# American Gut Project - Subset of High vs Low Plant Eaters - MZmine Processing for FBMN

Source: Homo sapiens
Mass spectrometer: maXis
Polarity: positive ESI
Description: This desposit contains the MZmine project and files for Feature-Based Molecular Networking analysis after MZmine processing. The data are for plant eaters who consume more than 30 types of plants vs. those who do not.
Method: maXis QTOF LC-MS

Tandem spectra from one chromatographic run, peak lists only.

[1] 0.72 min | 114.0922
79.0570:3 86.0979:3 90.9513:8 99.9829:1 100.9436:3 108.9483:3 108.9597:2 114.0928:100

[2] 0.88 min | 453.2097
80.0559:7 87.0476:3 89.0611:44 90.0657:4 102.0683:9 120.0768:4 124.0824:12 133.0667:4 133.0859:28 144.0762:8 155.1008:3 156.1037:5 164.1032:4 166.0915:6 177.1121:17 182.0621:3 183.0719:3 188.1040:4 205.0217:3 210.1177:4 233.0725:5 283.1775:3 382.8296:3 393.2090:15 450.2388:6 450.7443:6 451.2150:35 453.2101:100

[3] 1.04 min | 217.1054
96.0481:10 104.0690:12 109.1017:8 121.0631:9 128.9540:7 152.0609:8 156.1019:8 160.0420:8 163.1511:6 175.0426:10 176.9799:5 193.8945:7 194.9901:10 198.1156:7 213.9477:8 217.1045:100

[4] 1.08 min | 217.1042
105.0711:12 114.9882:10 117.9781:14 133.9294:14 139.1163:16 151.9369:6 154.1202:13 155.0699:9 169.0643:15 173.0813:8 175.9898:13 183.9694:10 191.0833:11 193.0219:11 200.1274:9 212.9501:11 217.1040:100

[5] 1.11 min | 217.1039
100.9907:12 114.9729:11 150.9986:5 168.9214:9 174.9493:7 182.1008:11 182.9101:11 183.0138:10 188.9193:8 204.0297:17 217.1043:100

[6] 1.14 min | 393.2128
84.9614:7 89.0557:7 133.0876:9 158.0137:6 189.0075:6 199.1150:5 206.9948:10 212.0975:7 225.0842:7 235.1276:6 236.8799:6 239.9174:10 299.1273:7 304.1944:5 307.1440:7 329.1827:18 330.1826:7 333.2262:7 336.8258:6 337.1094:9 338.0488:7 347.1863:7 361.2812:6 366.2064:6 368.2090:7 369.2100:6 391.1902:9 393.2086:100

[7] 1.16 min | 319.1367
75.0560:11 117.9753:15 119.0718:12 130.0677:13 146.0016:12 149.9375:10 162.9872:11 163.0369:10 169.0736:8 172.0411:12 174.1115:10 181.0947:9 192.9836:12 196.0818:17 198.9925:8 239.2286:10 246.8764:14 255.2361:21 261.1320:10 268.9156:10 274.0581:11 274.1470:9 276.0292:9 296.8839:10 299.2983:16 303.1360:11 305.9786:19 319.1405:100

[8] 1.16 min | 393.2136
89.0608:27 108.0820:15 112.0408:13 138.0313:15 139.9842:15 149.1381:16 189.0323:17 198.0252:12 227.2056:14 228.9584:12 277.1230:14 286.8246:13 296.1883:15 299.9195:18 307.1376:12 325.1401:13 327.1591:14 329.1757:23 331.2270:19 347.1935:36 348.1944:21 350.1913:15 352.0582:14 356.1154:18 361.2508:15 365.2070:19 369.3682:19 393.2133:100

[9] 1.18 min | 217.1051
99.0464:5 134.0139:24 146.0655:14 147.9643:12 164.0109:10 172.9630:16 173.0675:11 176.9324:11 186.0871:13 186.9335:7 193.0032:13 217.1055:100

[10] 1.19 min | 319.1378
107.0456:10 164.0757:11 170.9141:14 204.1375:14 205.1051:11 256.9206:15 261.1343:11 262.1318:12 269.8783:10 274.1108:8 275.0596:13 278.2294:13 282.0020:9 291.8689:12 295.1961:15 295.8714:11 297.8752:13 299.1898:9 300.1709:11 303.1375:5 311.9082:10 317.0954:12 319.1379:100

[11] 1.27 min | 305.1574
136.9293:4 139.0383:1 157.9370:4 161.0616:5 194.9966:2 213.0098:2 213.1479:2 217.0868:2 221.9708:3 227.8792:2 228.1478:2 231.0116:3 233.0981:2 234.0197:3 239.9928:3 259.0132:4 263.9060:4 281.9198:4 285.9287:2 287.0819:2 288.1252:3 290.8319:3 303.1342:11 305.1562:100

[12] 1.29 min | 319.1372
141.1311:9 151.0060:10 179.0377:6 181.0041:9 182.9483:9 183.0218:8 184.9760:12 192.9761:6 203.0625:11 204.9981:14 208.8810:11 211.0384:6 216.8552:5 235.9936:5 253.1875:9 258.0818:10 261.1332:9 262.1591:10 267.8865:11 272.8493:10 273.9775:9 276.0318:14 277.2079:7 285.9418:12 290.1336:8 294.0132:5 317.1719:7 319.1386:100

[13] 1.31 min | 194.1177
86.9555:5 121.0289:13 124.9977:19 131.0640:8 133.0823:11 167.0218:11 170.9524:14 170.9720:20 176.9865:11 177.0578:16 188.9740:10 194.1211:100

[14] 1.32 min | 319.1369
75.0462:5 140.0705:8 142.1121:7 142.9384:6 173.0500:6 177.9827:5 181.0385:7 196.0888:7 199.1679:7 202.9933:7 203.0379:7 218.1634:5 227.2107:5 228.9898:9 229.0119:6 249.9758:6 250.9578:9 251.0143:6 251.8893:5 251.9933:5 255.2321:5 257.0488:5 261.1003:6 289.0668:6 295.0063:13 302.0399:5 315.8512:8 319.1355:100

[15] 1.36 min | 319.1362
125.1041:13 129.0560:12 133.9717:8 146.0624:12 146.0933:10 167.9823:12 171.0331:27 184.0777:8 191.1149:10 192.0215:9 203.0445:9 203.1339:11 204.9392:9 220.0962:11 225.0450:12 227.1959:10 249.0114:12 250.0992:8 251.9960:18 257.8720:11 258.0033:10 261.1314:9 273.9724:8 281.8582:16 294.9972:11 295.8703:10 300.1021:10 319.1333:100

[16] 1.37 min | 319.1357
84.0828:8 89.0597:16 121.0272:6 154.9712:10 159.0175:10 161.0596:7 195.0886:7 198.9661:6 199.0914:6 206.8683:7 231.0429:9 231.0907:6 235.9944:9 236.0212:7 238.9132:8 239.0879:9 251.9856:9 253.0054:4 253.0366:5 261.1311:17 264.1398:10 265.0123:7 270.0100:6 279.0425:14 289.1183:6 299.2035:7 303.1504:6 319.1352:100

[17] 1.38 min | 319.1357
108.9896:5 115.9566:6 130.0667:4 130.0873:8 154.9899:6 159.0291:8 161.1278:3 177.0204:5 181.0386:9 184.9937:6 212.1349:7 236.0785:7 247.9916:7 249.0171:7 251.9986:7 255.2362:9 255.9690:12 256.9742:5 273.9807:11 302.3680:2 306.8700:5 316.9417:4 317.1495:6 317.1798:5 319.1387:100

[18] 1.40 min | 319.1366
98.9755:11 121.0310:7 142.9975:6 152.9623:7 177.0222:7 180.9556:8 183.0560:8 183.9795:6 185.1550:9 191.0053:8 208.0024:8 211.0847:11 223.9434:7 230.0029:6 231.8541:7 232.0967:8 239.1166:6 246.9969:9 251.9963:16 255.1310:7 261.1382:12 273.9873:9 301.1714:7 303.1442:14 303.2706:7 305.3790:7 316.2181:7 319.1374:100

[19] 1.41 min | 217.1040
84.9613:15 87.0471:17 97.1062:16 113.0603:12 121.0278:19 122.0149:19 144.0849:10 149.0214:16 154.1272:20 157.0900:21 158.0607:23 159.9659:7 162.9664:18 164.9883:20 174.1108:6 174.9540:12 180.9151:12 194.9343:15 198.9212:12 210.9203:11 217.1062:100

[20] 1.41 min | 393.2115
83.0510:6 93.0697:6 120.0492:7 128.9514:6 149.0243:18 183.0168:9 187.1471:6 196.0863:7 210.1186:7 250.9318:6 272.0022:8 276.9917:6 305.1164:7 309.8215:6 320.8795:7 329.1816:7 331.2068:6 337.1125:6 347.1883:8 349.1480:7 350.1858:6 353.1838:7 355.1973:6 371.1878:9 378.4485:11 380.0393:6 391.1993:6 393.2120:100

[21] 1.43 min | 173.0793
84.9656:15 86.0976:21 90.9030:14 107.9466:10 120.9785:14 126.0924:26 128.9895:5 129.0689:18 130.9615:11 131.9386:35 149.9362:10 150.0165:69 154.0967:12 155.0759:20 156.1042:17 167.9555:26 173.0791:100

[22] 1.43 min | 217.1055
92.9004:6 117.0740:6 117.9974:10 131.9763:8 133.9297:4 144.0842:14 153.0648:8 154.9611:5 167.0433:10 176.9898:6 188.9360:6 193.0075:5 196.1206:9 198.1850:7 198.9298:6 205.9924:5 217.1055:100

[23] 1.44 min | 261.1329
102.0564:11 117.0525:10 129.0432:14 173.0102:12 177.1129:14 184.0013:11 186.9360:14 187.9367:5 198.9169:13 213.0069:12 217.0648:12 218.9690:10 244.9328:8 245.0967:17 256.8482:10 261.1309:100

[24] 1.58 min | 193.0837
116.9667:9 133.9563:7 134.0962:9 135.0446:27 136.9300:4 136.9507:6 150.9315:6 153.0364:11 169.0562:9 170.9610:7 172.1051:10 188.9299:5 188.9744:12 193.0851:100

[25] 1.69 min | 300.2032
87.0431:11 89.0610:73 98.0593:10 104.0436:10 115.9630:14 133.0860:89 147.0079:12 155.1813:14 165.9838:9 172.0761:14 177.1084:30 178.1134:14 198.0447:11 204.0793:10 204.9268:10 224.9932:11 229.0787:12 248.0805:13 250.0716:16 257.2553:26 258.0672:11 263.2401:11 270.8126:12 275.2615:14 280.8959:11 282.2492:10 283.1725:100 284.1801:24

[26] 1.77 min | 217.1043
79.0555:8 83.0506:18 90.9429:10 98.9534:9 127.0803:10 130.8296:5 130.9838:10 144.0864:12 152.9261:8 155.9672:17 157.0447:14 162.0124:15 169.9450:7 174.1805:4 176.9751:10 198.1909:12 217.1042:100

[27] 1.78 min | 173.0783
84.9588:30 86.0978:37 117.9592:8 127.0741:9 128.1106:16 131.9298:6 139.0289:13 143.9998:11 146.0302:11 148.9782:18 149.9377:5 150.0143:33 155.1063:11 173.0779:100

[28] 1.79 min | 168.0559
84.9594:100 91.0229:12 102.9697:14 113.9616:7 116.9676:8 119.0184:8 120.9823:9 125.0972:9 126.0417:15 131.0291:16 139.0475:12 143.9957:10 148.0576:11 151.0925:6 162.0115:8 162.9923:6 166.0764:4 168.0551:43

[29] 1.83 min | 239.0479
82.9588:6 85.0985:7 89.0615:23 108.0530:8 109.0499:2 128.9948:5 130.9812:14 131.9743:5 133.0160:7 138.9982:7 142.9795:7 147.0152:7 148.9860:5 169.9331:6 170.9640:6 175.0077:4 193.0285:9 198.0226:11 198.9655:8 211.0281:9 216.0330:100 217.0304:6 219.0564:2 220.1281:7 234.0457:8

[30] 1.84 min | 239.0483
88.0504:10 89.0619:16 90.9471:8 133.0849:6 142.9850:7 147.0128:23 161.0507:8 163.0989:10 170.0267:6 170.9163:8 170.9615:7 171.9353:9 174.0004:8 177.1166:8 193.0163:20 194.0207:9 198.0194:26 203.9233:5 211.0263:14 214.9251:10 215.9184:8 216.0307:100 217.0326:12 222.0669:10 234.0466:32

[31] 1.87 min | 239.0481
74.9519:8 83.0851:11 84.9617:6 97.9728:14 102.9726:4 112.9678:5 113.9658:9 128.9989:5 138.9702:7 147.0089:8 152.0174:6 170.9405:9 172.9407:10 175.0083:8 188.9295:8 210.0303:6 211.9392:7 216.0297:100 217.0181:8 231.9292:4

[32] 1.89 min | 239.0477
81.0709:16 89.0586:12 98.9685:14 113.9680:20 128.9984:8 133.0890:21 134.9830:12 144.9376:12 147.0122:32 164.0659:17 168.9303:14 169.9329:18 174.9881:13 175.0155:13 178.0118:9 178.0666:23 193.0142:61 198.0196:12 211.0300:43 216.0324:100 219.9989:9 221.1158:10 234.0445:24

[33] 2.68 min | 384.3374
80.0770:20 87.0675:8 89.0839:100 90.0877:5 102.0950:27 107.0995:4 111.1031:6 117.1230:2 124.1144:21 131.1052:4 133.1212:79 134.1258:4 142.1281:2 146.1324:9 155.1406:12 164.1476:3 175.1442:2 177.1588:25 178.1642:2 199.1768:3 221.1959:3

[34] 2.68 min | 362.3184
80.0765:20 87.0664:3 89.0839:100 90.0881:6 102.0950:20 107.0982:6 111.1030:4 124.1149:14 133.1220:67 134.1254:8 146.1325:6 155.1406:8 164.1481:3 168.1515:3 177.1594:17 199.1750:3 221.1960:4 239.2135:4

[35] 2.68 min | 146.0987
91.0790:24 117.0872:6 118.0967:100 120.0484:2 128.0962:2 144.1249:2 146.0985:56

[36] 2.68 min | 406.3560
80.0766:23 87.0670:9 89.0840:100 90.0875:6 102.0949:21 107.0990:5 111.1023:4 124.1139:21 131.1051:5 133.1216:72 134.1246:4 142.1271:2 144.1160:4 146.1325:6 155.1408:10 168.1527:3 177.1581:24 178.1617:3 221.1959:3 403.8129:2

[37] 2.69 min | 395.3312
80.0761:11 87.0684:4 89.0838:100 90.0883:5 102.0949:4 107.0978:3 111.1043:3 117.1217:3 120.1115:2 124.1152:6 131.1050:6 133.1210:63 134.1247:5 144.1133:15 155.1411:6 164.1487:2 166.1333:8 177.1589:17 188.1536:7 207.1110:2 210.1728:3 219.1844:2 221.1971:13 283.2486:8 393.3107:15

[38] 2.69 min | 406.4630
80.0976:21 87.0902:10 89.1071:100 90.1111:6 102.1220:26 107.1274:4 111.1319:5 124.1464:22 131.1388:3 133.1561:75 134.1612:4 142.1668:2 146.1708:9 155.1814:13 164.1925:2 168.1975:2 175.1889:3 177.2057:26 178.2085:2 199.2304:2 221.2540:4

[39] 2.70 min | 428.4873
80.0978:14 87.0905:13 89.1071:100 90.1116:5 102.1214:20 107.1271:6 111.1326:3 124.1462:22 131.1411:3 133.1563:80 134.1611:2 142.1665:3 144.1531:2 146.1712:10 155.1809:11 164.1932:2 166.1779:3 177.2054:22 199.2294:3 221.2545:4 425.9491:4

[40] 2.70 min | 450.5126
80.0978:19 87.0908:12 89.1072:100 90.1110:6 102.1221:22 107.1260:2 111.1303:4 124.1467:24 131.1399:3 133.1563:80 134.1606:3 144.1537:4 146.1708:11 155.1812:15 164.1919:5 166.1768:3 168.1940:3 177.2053:29 178.2099:3 188.2010:3 221.2581:4 277.2391:2 447.4687:3 447.9712:3

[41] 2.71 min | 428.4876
80.0974:19 87.0908:12 89.1072:100 90.1106:5 102.1221:26 107.1278:3 111.1317:6 124.1466:22 131.1389:3 133.1561:88 134.1602:5 146.1711:10 155.1810:16 164.1924:3 168.1961:3 177.2052:29 178.2092:2 199.2309:2 221.2537:4 283.3230:2

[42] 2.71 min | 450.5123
80.0975:16 87.0906:10 89.1073:100 90.1101:3 102.1217:22 107.1264:4 111.1320:5 124.1457:20 131.1385:4 133.1563:80 134.1597:4 146.1715:7 155.1815:14 168.1953:3 177.2053:24 199.2326:3 221.2554:4 239.2746:3 447.4744:3

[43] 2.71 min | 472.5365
80.0974:16 87.0902:14 89.1074:100 90.1106:4 102.1214:18 107.1269:3 111.1328:3 117.1518:2 124.1467:19 131.1382:4 133.1561:86 134.1604:5 144.1529:5 146.1717:9 155.1819:13 164.1919:5 166.1775:6 168.1962:4 175.1875:4 177.2053:29 178.2090:3 188.2026:2 199.2330:4 221.2552:6 283.3253:3 469.4970:6 469.9981:5

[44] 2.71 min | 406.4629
80.0976:19 87.0905:17 89.1071:100 90.1123:5 91.1089:3 102.1225:25 107.1259:5 111.1338:6 115.1375:2 124.1468:24 131.1382:4 133.1564:75 134.1601:4 146.1702:9 155.1815:14 168.1957:3 175.1906:2 177.2055:19 178.2100:3 199.2310:4 221.2556:5

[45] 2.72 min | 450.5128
80.0978:21 87.0906:11 89.1073:100 90.1113:4 102.1218:29 107.1269:4 111.1318:6 117.1529:3 124.1465:23 131.1392:4 133.1562:89 134.1596:4 146.1709:11 155.1810:18 164.1918:3 168.1955:2 175.1887:3 177.2051:31 178.2093:2 199.2309:3 221.2557:4

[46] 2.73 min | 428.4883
80.0978:21 87.0903:11 89.1073:100 90.1116:3 102.1217:25 107.1264:5 111.1314:4 124.1471:24 131.1399:4 133.1561:82 134.1604:3 142.1684:2 146.1720:6 155.1809:14 164.1895:2 168.1962:2 175.1889:3 177.2050:28 221.2549:4 239.2725:2

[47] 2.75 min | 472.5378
80.0976:16 87.0907:13 89.1074:100 90.1108:4 102.1222:22 107.1265:3 111.1325:3 117.1530:2 124.1467:21 131.1403:4 133.1563:79 134.1596:4 146.1712:11 155.1812:17 164.1932:3 168.1966:2 177.2053:28 178.2097:3 199.2319:3 221.2549:5 283.3226:2

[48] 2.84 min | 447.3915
80.0765:31 87.0675:14 89.0836:100 90.0871:4 102.0951:38 107.0989:3 111.1025:8 117.1219:2 124.1138:30 131.1047:4 133.1212:78 134.1241:3 142.1289:3 146.1323:12 155.1403:14 164.1479:2 168.1510:3 177.1585:28 221.1958:3

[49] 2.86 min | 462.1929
80.0977:31 87.0907:14 89.1072:100 90.1115:4 102.1219:39 107.1265:3 111.1319:6 117.1527:3 124.1464:30 131.1394:4 133.1560:83 134.1600:4 142.1655:3 146.1711:13 155.1813:13 164.1909:2 168.1951:3 175.1875:2 177.2052:25 178.2097:2 199.2299:2 221.2536:4

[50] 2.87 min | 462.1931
80.0977:28 87.0906:14 89.1074:100 90.1113:4 102.1221:37 107.1270:4 111.1322:5 117.1534:2 124.1467:30 131.1408:4 133.1562:80 134.1603:4 146.1712:13 155.1814:14 164.1913:3 168.1957:3 175.1876:3 177.2059:26 178.2093:2 199.2309:2 221.2559:4

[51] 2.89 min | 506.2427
80.0977:32 87.0906:16 89.1072:100 90.1109:4 102.1220:40 107.1268:3 111.1314:6 117.1524:3 124.1465:35 131.1394:4 133.1561:90 134.1598:5 146.1711:16 155.1812:20 164.1912:2 168.1956:5 175.1873:3 177.2054:33 178.2101:2 199.2303:4 221.2553:6
